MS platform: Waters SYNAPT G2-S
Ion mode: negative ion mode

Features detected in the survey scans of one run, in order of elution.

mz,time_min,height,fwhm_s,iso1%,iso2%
255.233,9.96,3.6e2,5,-,-
82.954,9.97,2.0e2,2,-,-
172.958,10.05,2.6e2,3,-,-
82.954,10.07,2.2e2,1,-,-
283.264,10.10,4.2e2,5,-,-
141.017,10.13,3.1e2,6,-,-
255.233,10.14,2.7e2,4,-,-
172.958,10.14,2.3e2,5,-,-
154.947,10.17,2.2e2,2,-,-
255.233,10.21,3.5e2,1,-,-
283.262,10.22,6.1e2,2,-,-
232.926,10.23,2.1e2,2,-,-
116.973,10.24,1.8e2,1,-,-
154.946,10.25,2.2e2,1,-,-
283.265,10.28,4.2e2,4,-,-
141.017,10.31,3.1e2,1,-,-
283.265,10.34,5.5e2,1,-,-
255.231,10.35,1.8e2,4,-,-
59.014,10.39,2.0e2,3,-,-
82.954,10.43,2.0e2,2,-,-
172.958,10.44,2.3e2,2,-,-
255.233,10.50,2.4e2,5,-,-
154.948,10.55,1.9e2,5,-,-
141.017,10.57,3.6e2,4,-,-
116.973,10.57,1.9e2,3,-,-
284.266,10.65,2.2e2,2,-,-
255.233,10.65,3.9e2,3,-,-
178.052,10.65,1.9e2,3,-,-
283.264,10.68,6.9e2,9,-,-
82.954,10.71,2.0e2,1,-,-
255.234,10.75,3.4e2,3,-,-
141.017,10.84,2.4e2,4,-,-
82.954,10.84,2.7e2,3,-,-
59.013,10.91,1.8e2,3,-,-
154.947,10.93,2.0e2,3,-,-
255.233,10.94,2.6e2,2,-,-
116.972,10.94,2.0e2,2,-,-
183.067,10.94,1.8e2,3,-,-
82.954,10.96,2.0e2,3,-,-
141.017,11.02,3.4e2,4,-,-
